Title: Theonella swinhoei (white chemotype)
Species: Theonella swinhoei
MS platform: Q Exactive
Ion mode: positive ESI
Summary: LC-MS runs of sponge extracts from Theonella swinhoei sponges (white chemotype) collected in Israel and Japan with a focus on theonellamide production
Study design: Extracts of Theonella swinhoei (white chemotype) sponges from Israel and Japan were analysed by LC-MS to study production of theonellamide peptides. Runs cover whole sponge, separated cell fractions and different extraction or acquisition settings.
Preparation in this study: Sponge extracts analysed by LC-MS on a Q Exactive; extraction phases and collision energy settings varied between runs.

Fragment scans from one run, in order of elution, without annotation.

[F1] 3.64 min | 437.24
98.9846 10
113.0600 100
133.0860 7
227.0911 5
435.2241 3
437.2357 65

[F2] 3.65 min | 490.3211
59.0500 65
73.0292 4
87.0447 16
89.0603 100
90.0635 5
103.0395 12
103.0758 66
113.0601 4
133.0861 35
147.1015 10

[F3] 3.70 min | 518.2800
129.0549 2
131.0705 5
133.0860 100
149.0449 4
167.0551 6
175.0965 3
177.1122 21
299.0614 26
300.0615 6
344.9753 6

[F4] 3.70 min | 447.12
103.0758 100
133.0860 66
147.1015 30
149.0450 14
167.0554 16
177.1119 12
225.0428 9
359.0279 39
360.0279 20
361.0252 15

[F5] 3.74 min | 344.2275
89.0603 13
98.9847 100
102.0918 4
116.9951 3
133.0861 5
174.9922 15
176.9892 3

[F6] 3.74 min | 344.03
89.0603 12
98.9846 100
102.0918 4
133.0860 8
174.9922 40
176.9891 8
251.0000 5
252.9970 3

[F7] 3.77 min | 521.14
131.0704 5
133.0860 100
134.0893 8
149.0451 4
167.0555 6
177.1121 20
299.0617 24
300.0615 10
301.0591 5
344.9759 6

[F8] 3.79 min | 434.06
98.9846 29
131.0703 4
133.0860 100
134.0893 9
177.1121 18
187.0530 5
205.0395 3
206.0474 3
249.0295 3
302.0907 3

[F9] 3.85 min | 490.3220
59.0500 76
73.0291 5
87.0447 17
89.0603 100
90.0636 6
103.0394 6
103.0758 74
113.0600 4
133.0861 36
147.1016 10

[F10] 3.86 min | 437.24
98.9847 12
113.0600 100
133.0860 8
227.0913 6
435.2248 3
437.2355 62

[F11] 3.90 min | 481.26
113.0600 98
133.0860 10
225.1116 3
227.0915 6
241.1429 2
407.8172 3
425.8274 7
426.8269 2
443.8388 2
481.2618 100

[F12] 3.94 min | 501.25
113.0600 42
114.0635 3
129.0546 3
131.0704 5
133.0860 100
177.1119 12

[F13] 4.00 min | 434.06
98.9846 68
133.0860 100
134.0893 10
177.1121 21
187.0527 16
205.0395 15
206.0474 14
248.0813 11
249.0294 12
302.0913 13

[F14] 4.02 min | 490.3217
59.0499 73
73.0292 4
87.0446 13
89.0603 100
90.0636 4
103.0393 5
103.0758 74
133.0860 35
147.1014 9
177.1119 4

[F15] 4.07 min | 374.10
91.0579 65
93.0548 10
269.9779 11
285.0094 59
286.0096 100
287.0069 85
288.0070 16
300.0621 13
356.0696 15
357.0676 15

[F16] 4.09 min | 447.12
103.0758 100
104.0792 5
133.0860 64
134.0895 5
147.1016 32
149.0450 4
167.0547 4
177.1122 10
359.0286 10
360.0288 4

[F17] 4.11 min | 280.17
89.0603 4
113.0600 83
114.0634 7
118.9429 4
149.0233 100
150.0267 10
158.9738 6
160.9895 7
176.9845 9
179.0002 18

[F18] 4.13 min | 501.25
113.0600 13
117.0912 2
129.0547 2
131.0703 4
133.0859 100
177.1121 13

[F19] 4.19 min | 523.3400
131.0704 6
133.0860 100
134.0894 36
135.0912 6
177.1124 18
178.1156 9

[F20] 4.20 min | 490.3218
59.0500 81
73.0292 3
73.0655 4
87.0446 11
89.0603 100
90.0637 5
103.0758 74
104.0789 4
133.0861 36
147.1017 9

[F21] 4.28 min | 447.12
103.0758 100
104.0791 6
131.0704 2
133.0859 62
134.0893 4
147.1015 31
148.1051 3
149.0446 2
177.1120 9
359.0288 4

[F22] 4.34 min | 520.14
131.0704 5
133.0860 100
134.0894 7
149.0446 6
167.0552 5
177.1121 20
299.0613 20
300.0615 7
301.0598 4
344.9768 7

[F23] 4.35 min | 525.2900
113.0601 30
133.0860 5
225.1119 2
227.0913 3
241.1433 2
301.0601 2
425.8273 3
443.8372 2
523.2402 1
525.2883 100

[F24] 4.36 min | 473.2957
59.0500 81
73.0291 6
87.0447 26
89.0603 100
90.0635 5
103.0758 62
113.0600 5
129.0550 4
131.0705 5
133.0861 29

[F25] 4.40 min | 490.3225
59.0500 80
73.0655 4
87.0446 10
89.0603 100
90.0636 6
103.0758 79
104.0790 5
133.0861 36
147.1017 10
177.1124 3

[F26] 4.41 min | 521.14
131.0703 5
133.0860 100
134.0894 8
149.0448 7
167.0555 10
177.1122 21
299.0615 35
300.0619 11
301.0594 8
344.9761 10

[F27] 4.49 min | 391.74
89.0603 12
91.0580 6
149.0234 100
150.0267 11
167.0339 7
192.1230 8
286.0096 5
287.0069 8
356.0699 5
357.0671 7

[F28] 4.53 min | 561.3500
129.0547 42
133.0860 100
147.0653 11
157.0495 17
175.0602 10
175.0754 9
177.1121 26
195.1227 10
245.1019 10
415.2527 11

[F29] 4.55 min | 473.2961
59.0500 95
60.0533 4
87.0446 28
89.0603 100
90.0636 5
103.0758 73
104.0790 5
113.0599 4
131.0704 5
133.0860 27

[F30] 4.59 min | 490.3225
59.0500 93
60.0533 4
73.0657 4
87.0446 8
89.0603 100
90.0637 4
103.0758 85
104.0792 5
133.0861 31
147.1016 11

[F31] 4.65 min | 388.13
89.0603 36
91.0580 64
133.0860 28
285.0095 100
286.0097 24
287.0071 16
299.0614 17
355.0697 74
356.0702 26
357.0678 17

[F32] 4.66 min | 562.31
129.0548 11
131.0702 6
133.0861 100
157.0501 4
177.1122 26
221.1379 3

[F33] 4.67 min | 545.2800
113.0601 34
129.0547 11
131.0705 5
133.0860 100
157.0495 4
177.1120 15

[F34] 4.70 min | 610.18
131.0705 6
133.0861 100
134.0894 9
175.0965 3
177.1122 20
239.0948 10
285.0090 16
299.0609 10
355.0695 19
356.0710 6

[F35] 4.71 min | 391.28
89.0603 12
91.0580 10
149.0234 100
150.0267 9
167.0338 8
285.0094 7
286.0097 10
287.0070 9
356.0703 9
357.0675 9

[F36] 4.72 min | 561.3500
129.0548 34
133.0860 100
155.0702 16
157.0497 14
173.0593 10
173.0808 11
175.0602 10
175.0755 16
176.0550 10
177.1122 27

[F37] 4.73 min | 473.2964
59.0500 98
60.0533 3
73.0657 4
87.0447 22
89.0603 100
90.0636 5
103.0759 69
104.0791 3
133.0861 23
147.1017 5

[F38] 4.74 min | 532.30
113.0605 3
115.0394 3
117.0914 5
131.0704 6
133.0860 100
147.1015 42
175.0966 3
177.1121 20
225.0429 3
239.0945 7

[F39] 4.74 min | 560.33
129.0548 24
131.0703 9
133.0860 100
147.1017 10
153.0910 10
155.0704 17
173.0596 14
173.0809 10
175.0755 12
177.1122 23

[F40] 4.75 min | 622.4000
129.0548 10
131.0704 11
133.0860 100
134.0895 7
141.0546 6
147.0652 24
147.1016 10
173.0810 9
175.0964 6
177.1122 24

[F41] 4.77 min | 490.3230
59.0500 84
60.0534 3
87.0447 9
89.0603 100
90.0637 5
103.0758 81
104.0789 4
133.0862 34
147.1017 10

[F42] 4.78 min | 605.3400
129.0548 44
133.0860 100
147.0651 10
157.0496 15
173.0598 9
175.0601 11
175.0755 16
177.1121 23
201.0753 10
245.1019 10

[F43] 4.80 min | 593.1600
131.0705 7
133.0860 100
134.0894 8
167.0555 2
177.1122 17
239.0945 10
285.0096 28
286.0095 7
299.0608 10
355.0689 15

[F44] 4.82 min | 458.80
113.0601 100
114.0634 15
131.0703 4
132.1019 4
133.0860 25
176.1282 6
177.1123 5
220.1542 7
264.1802 5
440.2845 4

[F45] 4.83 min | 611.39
131.0704 6
133.0860 100
134.0893 34
135.0904 2
177.1119 19
178.1152 9
239.0945 6
285.0096 7
299.0605 5
355.0701 7

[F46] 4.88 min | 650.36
157.0497 21
173.0596 10
175.0610 7
175.0755 16
175.0965 21
177.1121 100
195.1227 9
201.0751 19
245.1027 15
367.2121 9

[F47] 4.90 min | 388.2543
73.0475 46
89.0603 35
91.0579 100
133.0860 14
225.0426 10
285.0094 67
286.0097 17
287.0069 10
299.0614 13
355.0695 12

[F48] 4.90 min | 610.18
131.0703 3
133.0860 100
134.0894 8
177.1123 23
239.0943 11
285.0096 16
286.0096 3
299.0612 8
355.0685 20
356.0688 6

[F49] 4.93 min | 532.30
117.0913 6
131.0705 4
133.0860 100
147.1016 47
177.1122 18
221.1385 3

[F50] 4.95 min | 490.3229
59.0500 79
73.0291 4
87.0447 9
89.0603 100
90.0634 5
103.0758 81
104.0792 4
113.0601 17
133.0860 34
147.1017 9

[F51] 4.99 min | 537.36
133.0860 100
134.0894 36
147.1016 52
148.1053 16
149.0450 11
177.1121 21
178.1158 12
299.0614 54
300.0612 18
301.0587 13

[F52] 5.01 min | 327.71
73.0291 4
80.0551 6
87.0447 3
89.0603 31
98.9846 100
102.0679 7
124.0809 3
133.0860 15
174.9922 10
177.1121 2

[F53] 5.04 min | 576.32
131.0703 7
133.0860 100
147.1015 41
175.0961 3
177.1122 21

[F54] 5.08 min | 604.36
127.0757 9
129.0547 16
131.0705 11
133.0860 100
153.0910 17
155.0702 66
173.0597 21
173.0805 12
175.0754 18
177.1122 27

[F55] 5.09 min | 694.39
157.0495 18
173.0595 8
175.0747 18
175.0964 23
177.1121 100
195.1225 12
201.0751 16
219.1016 8
245.1014 13
367.2099 9

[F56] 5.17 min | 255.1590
57.0707 15
98.9847 13
107.0859 17
109.1016 24
123.1171 26
153.0910 83
163.1481 13
191.1430 28
209.1536 100
210.1571 16

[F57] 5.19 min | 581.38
131.0707 2
133.0860 100
134.0894 30
135.0907 3
147.1015 38
148.1044 16
177.1120 21
178.1153 4
239.1276 11
578.6552 2

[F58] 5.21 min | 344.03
89.0603 10
98.9847 100
102.0918 5
133.0861 7
174.9922 40
176.9891 8
251.0000 5
252.9972 3

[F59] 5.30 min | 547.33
114.0634 76
129.0549 10
131.0703 19
133.0860 100
134.0894 11
175.0751 15
176.1283 11
177.1122 17
205.0708 13
220.1546 14

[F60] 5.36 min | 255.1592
57.0707 14
107.0859 18
109.1016 23
123.1171 25
153.0910 81
167.1067 12
191.1431 28
209.1536 100
210.1569 17
255.1585 12
